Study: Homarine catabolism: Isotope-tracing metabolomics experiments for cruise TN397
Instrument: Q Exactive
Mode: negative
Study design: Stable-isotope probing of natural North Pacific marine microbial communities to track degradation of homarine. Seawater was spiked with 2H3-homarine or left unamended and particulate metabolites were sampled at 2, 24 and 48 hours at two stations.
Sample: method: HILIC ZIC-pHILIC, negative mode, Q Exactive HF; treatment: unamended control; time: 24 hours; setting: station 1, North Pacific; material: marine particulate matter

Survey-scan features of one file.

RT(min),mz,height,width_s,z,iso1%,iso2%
22.58,61.0088,1.9e5,38,-,-,-
22.58,115.0390,1.9e5,88,-,-,-
22.58,179.0569,1.7e5,37,-,-,-
22.58,137.0541,9.8e4,26,-,-,-
22.58,115.0058,8.1e4,20,-,-,-
22.58,168.0408,7.6e4,26,-,-,-
22.58,103.0291,7.0e4,14,-,-,-
22.58,220.0837,6.0e4,48,-,-,-
22.60,61.0367,7.2e4,6,-,-,-
22.62,181.0726,4.6e4,23,-,-,-
22.65,84.0192,3.0e5,38,-,-,-
22.65,135.0303,1.6e5,15,-,-,-
22.65,184.0624,1.3e5,35,-,-,-
22.65,85.0396,9.9e4,56,-,-,-
22.65,85.0032,8.8e4,122,-,-,-
22.65,153.0298,6.7e4,86,-,-,-
22.65,99.0553,6.5e4,26,-,-,-
22.65,153.0662,5.3e4,18,-,-,-
22.66,121.0397,4.2e5,26,-,-,-
22.66,117.0197,1.4e5,6,-,-,-
22.66,102.0186,7.4e4,48,-,-,-
22.66,68.0243,5.6e4,11,-,-,-
22.66,132.0387,4.9e4,19,-,-,-
22.66,143.0705,4.7e4,12,-,-,-
22.68,101.0346,1.5e5,101,-,-,-
22.68,165.0410,9.0e4,17,-,-,-
22.68,218.0682,4.2e4,17,-,-,-
22.69,213.0735,5.7e4,12,-,-,-
22.74,76.9902,5.2e5,18,-,-,-
22.79,113.0346,3.2e5,49,-,-,-
22.79,137.0348,3.1e5,48,-,-,-
22.79,98.0349,2.3e5,8,-,-,-
22.79,123.0190,2.1e5,49,-,-,-
22.79,89.0134,1.9e5,5,-,-,-
22.79,173.0463,1.7e5,10,-,-,-
22.79,61.0087,1.3e5,12,-,-,-
22.79,126.0299,1.3e5,48,-,-,-
22.79,193.0727,1.3e5,10,-,-,-
22.79,117.0196,1.2e5,10,-,-,-
22.79,97.0032,1.1e5,7,-,-,-
22.79,176.0573,8.7e4,7,-,-,-
22.79,158.0353,8.5e4,50,-,-,-
22.79,169.0514,7.4e4,9,-,-,-
22.79,182.0566,6.9e4,13,-,-,-
22.79,124.0142,6.7e4,7,-,-,-
22.79,168.0772,6.5e4,12,-,-,-
22.79,112.0505,6.5e4,13,-,-,-
22.79,219.0886,6.0e4,8,-,-,-
22.79,206.0682,5.5e4,11,-,-,-
22.79,241.0844,5.5e4,7,-,-,-
22.79,114.0551,5.3e4,18,-,-,-
22.79,180.0409,5.3e4,15,-,-,-
22.79,106.0162,4.7e4,9,-,-,-
22.79,213.0891,4.6e4,5,-,-,-
22.79,139.0141,4.6e4,6,-,-,-
22.79,226.0734,4.6e4,7,-,-,-
22.79,176.0655,4.5e4,7,-,-,-
22.80,61.0174,4.2e5,4,-,-,-
22.80,126.0187,6.7e4,9,-,-,-
22.80,103.0291,4.9e4,9,-,-,-
22.80,121.0034,4.7e4,25,-,-,-
22.80,211.0736,4.7e4,12,-,-,-
22.80,163.0506,4.6e4,17,-,-,-
22.83,61.0271,8.4e4,20,-,-,-
22.85,89.0134,1.5e5,7,-,-,-
22.85,61.0099,7.7e4,6,-,-,-
22.85,119.0434,4.4e4,6,-,-,-
22.85,222.9297,4.3e4,7,-,-,-
22.86,92.9589,5.2e4,38,-,-,-
22.86,240.0890,4.3e4,9,-,-,-
22.88,61.9982,1.4e5,29,-,-,-
22.91,61.0015,2.0e5,9,-,-,-
22.96,61.0272,6.5e4,11,-,-,-
22.96,120.9714,4.9e4,9,-,-,-
23.00,207.9530,4.6e4,60,-,-,-
23.02,61.0166,5.7e5,8,-,-,-
23.04,61.0096,8.4e4,8,-,-,-
23.04,127.0391,4.2e4,9,-,-,-
23.05,82.0399,4.4e5,31,-,-,-
23.05,136.9392,1.3e5,15,-,-,-
23.07,122.0350,4.9e5,16,-,-,-
23.07,61.0048,6.3e4,8,-,-,-
23.11,61.0013,2.6e5,4,-,-,-
23.19,93.0193,4.2e4,5,-,-,-
23.22,103.0390,5.3e4,64,-,-,-
23.22,68.0243,5.1e4,57,-,-,-
23.27,191.9752,1.2e5,64,-,-,-
23.29,93.0196,4.3e4,36,-,-,-
23.29,174.9405,4.2e4,15,-,-,-
23.30,134.9810,3.2e5,49,-,-,-
23.30,94.9920,2.2e5,57,-,-,-
23.32,61.0091,9.2e4,7,-,-,-
23.32,61.0271,7.4e4,15,-,-,-
23.35,61.0174,5.6e5,7,-,-,-
23.44,94.0396,5.0e4,11,-,-,-
23.44,190.0618,4.2e4,5,-,-,-
23.46,214.0812,6.9e4,20,-,-,-
23.47,94.9920,2.7e5,8,-,-,-
23.53,61.0171,4.7e5,7,-,-,-
23.55,82.0399,4.2e5,21,-,-,-
23.56,76.9969,4.3e4,47,-,-,-
23.58,115.0059,4.3e4,37,-,-,-
23.59,108.0386,5.6e4,37,-,-,-
23.59,135.0668,5.3e4,10,-,-,-
23.61,132.0558,5.6e5,42,-,-,-
23.61,134.0351,4.8e5,29,-,-,-
23.61,115.0292,5.0e4,28,-,-,-
23.61,94.0399,4.7e4,18,-,-,-
23.61,88.0393,4.5e4,20,-,-,-
23.63,263.9121,4.6e4,6,-,-,-
23.63,103.0139,4.5e4,16,-,-,-
23.63,61.0431,4.4e4,7,-,-,-
23.67,61.0359,9.6e4,47,-,-,-
23.69,153.0663,4.2e4,15,-,-,-
23.70,96.9763,4.9e4,124,-,-,-
23.73,248.9660,5.6e4,38,-,-,-
23.78,96.9687,5.6e5,30,-,-,-
23.78,94.9920,3.0e5,25,-,-,-
23.81,121.0397,3.7e5,29,-,-,-
23.81,209.0677,4.6e4,12,-,-,-
23.83,61.0087,1.0e5,23,-,-,-
23.83,222.9297,4.7e4,12,-,-,-
23.84,118.0037,5.3e4,22,-,-,-
23.84,114.0550,4.6e4,10,-,-,-
23.86,82.0399,4.4e5,13,-,-,-
23.86,61.0011,3.6e5,8,-,-,-
23.86,131.0355,2.2e5,42,-,-,-
23.87,118.0400,2.3e5,4,-,-,-
23.87,95.0604,5.5e4,20,-,-,-
23.89,156.9424,4.9e4,99,-,-,-
23.89,83.0002,4.3e4,14,-,-,-
23.90,199.0622,5.0e4,18,-,-,-
23.90,192.0774,5.0e4,12,-,-,-
23.90,172.0510,4.7e4,46,-,-,-
23.92,96.9687,5.8e5,6,-,-,-
23.92,61.0175,3.8e5,10,-,-,-
23.92,165.0775,4.6e4,39,-,-,-
23.93,97.0396,5.8e5,34,-,-,-
23.93,108.0193,5.0e5,34,-,-,-
23.93,115.0754,3.0e5,189,-,-,-
23.93,110.0237,1.8e5,24,-,-,-
23.93,165.0299,5.1e4,13,-,-,-
23.93,135.9818,4.8e4,43,-,-,-
23.93,100.9981,4.5e4,6,-,-,-
23.93,263.9119,4.5e4,10,-,-,-
23.96,118.0400,2.6e5,14,-,-,-
23.98,216.0889,5.8e4,29,-,-,-
23.98,106.0159,4.5e4,13,-,-,-
24.00,101.0346,2.0e5,36,-,-,-
24.00,112.0223,4.3e4,13,-,-,-
24.01,133.9842,3.1e5,119,-,-,-
24.01,228.0699,4.8e4,30,-,-,-
24.03,97.0396,5.4e5,6,-,-,-
24.03,113.0234,5.4e4,20,-,-,-
24.03,189.0415,4.6e4,36,-,-,-
24.06,96.0080,5.5e5,29,-,-,-
24.06,121.0397,5.1e5,13,-,-,-
24.06,219.0885,5.8e4,31,-,-,-
24.06,117.0448,5.6e4,17,-,-,-
24.06,77.0134,5.5e4,16,-,-,-
24.06,176.0573,4.9e4,21,-,-,-
24.06,135.0667,4.7e4,15,-,-,-
24.06,80.0131,4.2e4,8,-,-,-
24.07,108.0193,5.6e5,11,1,9,-
24.07,96.9687,5.3e5,6,-,-,-
24.07,81.0447,4.7e5,45,-,-,-
24.07,94.9920,2.8e5,18,-,-,-
24.09,164.9388,6.7e4,77,-,-,-
24.09,127.0391,4.4e4,24,-,-,-
24.10,111.0190,5.6e5,36,-,-,-
24.10,143.1069,1.7e5,75,-,-,-
24.10,61.0270,7.5e4,31,-,-,-
24.10,117.0032,4.6e4,37,-,-,-
24.13,135.0303,1.4e5,31,-,-,-
24.13,61.0044,1.2e5,18,-,-,-
24.13,172.0623,5.4e4,92,-,-,-
24.13,83.0320,5.1e4,7,-,-,-
24.15,137.0348,4.4e5,37,1,8,-
24.15,119.0605,6.0e4,43,-,-,-
24.15,144.9746,4.2e4,6,-,-,-
24.18,96.9590,3.1e5,4,-,-,-
24.18,147.0556,5.2e4,37,-,-,-
24.18,84.0207,5.0e4,17,-,-,-
24.18,143.0705,4.6e4,38,-,-,-
24.18,84.0444,4.4e4,15,-,-,-
24.20,61.0011,4.2e5,6,-,-,-
24.20,61.9982,8.4e4,21,-,-,-
24.21,171.1385,6.6e4,51,-,-,-
24.23,135.0384,7.0e4,28,-,-,-
24.23,153.0662,6.7e4,28,-,-,-
24.23,109.0145,6.2e4,6,-,-,-
24.23,207.0885,5.0e4,39,-,-,-
24.23,207.0523,4.9e4,7,-,-,-
24.23,189.0414,4.5e4,13,-,-,-
24.23,218.0682,4.2e4,10,-,-,-
24.24,93.0196,6.8e4,63,-,-,-
24.24,68.0243,5.8e4,22,-,-,-
24.26,61.0175,4.0e5,11,-,-,-
24.26,195.0522,4.7e4,14,-,-,-
24.26,98.0430,4.2e4,15,-,-,-
24.27,61.0166,5.6e5,6,-,-,-
24.27,132.0558,5.2e5,12,-,-,-
24.27,117.0199,9.6e4,15,-,-,-
24.27,125.0540,5.2e4,11,-,-,-
24.27,148.0144,4.5e4,14,-,-,-
24.29,109.0033,8.4e4,61,-,-,-
24.29,135.0668,6.2e4,13,-,-,-
24.29,222.9298,5.1e4,19,-,-,-
24.29,140.0345,4.9e4,34,-,-,-
24.30,87.0076,4.0e5,62,-,-,-
24.30,96.9590,3.8e5,4,-,-,-
24.30,100.0393,2.4e5,68,-,-,-
24.30,100.9982,6.3e4,25,-,-,-
24.30,144.0294,5.6e4,24,-,-,-
24.32,96.9687,5.6e5,18,-,-,-
24.32,117.0182,1.3e5,33,-,-,-
24.32,142.0402,4.9e4,16,-,-,-
24.33,106.0159,5.3e4,19,-,-,-
24.33,138.0381,4.7e4,7,-,-,-
24.33,232.0841,4.6e4,30,-,-,-
24.33,221.0681,4.3e4,7,-,-,-
24.33,207.9530,4.2e4,38,-,-,-
24.35,61.0017,2.4e5,7,-,-,-
24.40,166.0252,4.2e4,29,-,-,-
24.41,61.0087,1.2e5,15,-,-,-
24.41,61.9883,5.9e4,5,-,-,-
24.41,103.0026,5.0e4,36,-,-,-
24.41,172.0511,4.5e4,12,-,-,-
24.41,215.0096,4.3e4,7,-,-,-
24.43,84.0080,3.4e5,78,-,-,-
24.43,61.9982,9.4e4,15,-,-,-
24.43,91.0307,5.4e4,35,-,-,-
24.43,227.0576,4.4e4,19,-,-,-
24.44,96.9590,3.8e5,4,-,-,-
24.44,157.0611,5.0e4,29,-,-,-
24.44,198.0780,4.3e4,8,-,-,-
24.46,132.0558,5.7e5,7,-,-,-
24.46,101.0346,2.4e5,55,-,-,-
24.46,117.0448,4.9e4,15,-,-,-
24.47,114.0187,4.8e5,68,-,-,-
24.47,110.0355,4.4e5,6,1,7,-
24.47,156.9424,4.7e4,19,-,-,-
24.47,115.0027,4.7e4,24,-,-,-
24.49,96.9687,5.5e5,18,-,-,-
24.49,82.0399,4.8e5,54,-,-,-
24.49,115.0390,2.8e5,57,-,-,-
24.50,117.0200,7.8e4,24,-,-,-
24.50,121.0033,5.9e4,44,-,-,-
24.50,216.0890,4.4e4,22,-,-,-
24.50,100.9982,4.4e4,5,-,-,-
24.50,112.0223,4.2e4,29,-,-,-
24.52,127.0503,3.5e5,65,-,-,-
24.52,89.0134,1.5e5,78,-,-,-
24.52,185.0463,5.8e4,7,-,-,-
24.53,93.0083,5.0e5,84,-,-,-
24.53,219.0887,4.5e4,5,-,-,-
24.55,137.0348,4.7e5,24,-,-,-
24.55,123.0554,3.2e5,28,-,-,-
24.55,102.0186,2.0e5,59,-,-,-
24.55,143.0454,1.3e5,63,-,-,-
24.55,164.0822,5.3e4,65,-,-,-
24.55,172.0068,4.8e4,18,-,-,-
24.55,135.0668,4.6e4,17,-,-,-
24.55,151.0142,4.4e4,18,-,-,-
24.57,98.0349,2.5e5,48,-,-,-
24.57,94.0036,2.3e5,69,-,-,-
24.57,112.0394,2.0e5,77,-,-,-
24.57,135.0191,1.8e5,58,-,-,-
24.57,92.0130,8.0e4,17,-,-,-
24.57,142.0614,7.6e4,30,-,-,-
24.57,95.0604,5.9e4,44,-,-,-
24.57,206.0681,4.5e4,30,-,-,-
24.57,164.0572,4.4e4,12,-,-,-
24.57,126.0662,4.4e4,18,-,-,-
24.57,171.0405,4.3e4,18,-,-,-
24.57,112.0269,4.2e4,11,-,-,-
24.58,192.0411,4.8e4,25,-,-,-
24.60,61.0367,6.1e4,6,-,-,-
24.60,115.0058,5.4e4,10,-,-,-
24.61,138.0300,3.3e5,69,-,-,-
24.61,94.9920,2.8e5,29,-,-,-
24.61,120.0193,2.5e5,73,-,-,-
24.61,143.0706,5.8e4,16,-,-,-
24.61,132.0293,4.9e4,19,-,-,-
24.63,119.0241,4.1e5,74,-,-,-
24.63,112.0030,1.8e5,54,-,-,-
24.63,133.0591,6.6e4,77,-,-,-
24.63,93.0447,5.6e4,84,-,-,-
24.63,192.0776,4.8e4,23,-,-,-
24.64,137.0348,5.2e5,24,1,9,-
24.64,61.9960,4.8e5,82,-,-,-
24.64,85.0032,3.6e5,68,-,-,-
24.64,110.0237,2.8e5,61,-,-,-
24.64,133.9842,2.4e5,6,-,-,-
24.64,115.0139,1.9e5,65,-,-,-
24.64,127.0140,1.3e5,61,-,-,-
24.64,96.9106,5.0e4,11,-,-,-
24.64,139.0615,4.7e4,5,-,-,-
24.64,161.0825,4.3e4,6,-,-,-
24.66,67.0289,2.2e5,71,-,-,-
24.66,115.0503,1.2e5,78,-,-,-
24.66,139.0141,1.0e5,36,-,-,-
24.66,94.0117,4.6e4,7,-,-,-
24.67,123.0190,3.7e5,67,-,-,-
24.67,120.0275,5.0e4,15,-,-,-
24.67,222.9298,4.5e4,25,-,-,-
24.69,81.0447,5.6e5,50,-,-,-
24.69,61.0175,4.8e5,6,-,-,-
24.69,94.0287,3.8e5,83,-,-,-
24.69,100.0393,2.6e5,23,-,-,-
24.69,97.0033,1.9e5,64,-,-,-
24.69,125.0711,6.3e4,75,-,-,-
24.69,92.0131,5.6e4,4,-,-,-
24.70,124.0507,4.7e5,85,-,-,-
24.70,139.0504,3.1e5,70,-,-,-
24.70,79.0290,1.0e5,72,-,-,-
24.70,122.0238,1.0e5,52,-,-,-
24.70,158.0353,7.2e4,50,-,-,-
24.70,185.0465,4.8e4,8,-,-,-
24.72,115.0292,5.2e4,46,-,-,-
24.73,101.9822,6.2e4,16,-,-,-
24.77,96.0192,1.4e5,52,-,-,-
24.77,209.0677,6.2e4,57,-,-,-
24.77,80.0131,5.7e4,44,-,-,-
24.77,77.0133,5.1e4,14,-,-,-
24.78,72.0079,3.7e5,60,-,-,-
24.78,142.0402,5.2e4,31,-,-,-
24.78,213.0732,4.7e4,6,-,-,-
24.80,129.0297,2.4e5,68,-,-,-
24.80,116.0244,1.8e5,72,-,-,-
24.81,94.9920,2.6e5,14,-,-,-
24.81,88.0029,2.5e5,69,-,-,-
24.81,85.0396,1.5e5,67,-,-,-
24.81,68.0243,5.9e4,18,-,-,-
24.81,157.0611,5.0e4,14,-,-,-
24.81,195.0521,4.8e4,20,-,-,-
24.81,82.0162,4.2e4,14,-,-,-
24.83,61.0041,8.0e4,13,-,-,-
24.83,61.0269,7.3e4,10,-,-,-
24.84,144.0294,6.9e4,32,-,-,-
24.84,135.0668,5.8e4,10,-,-,-
24.84,110.0369,4.8e4,11,-,-,-
24.86,61.0007,5.0e5,9,-,-,-
24.86,96.9590,3.3e5,3,-,-,-
24.86,61.9883,6.3e4,7,-,-,-
24.87,114.0299,5.5e4,9,-,-,-
24.87,84.0207,4.6e4,17,-,-,-
24.92,123.0190,3.2e5,5,-,-,-
24.92,98.0349,2.4e5,24,-,-,-
24.92,128.0344,1.9e5,72,-,-,-
24.92,112.0142,1.1e5,59,-,-,-
24.93,96.9687,4.9e5,17,-,-,-
24.93,124.0394,7.0e4,66,-,-,-
24.93,248.9661,4.2e4,7,-,-,-
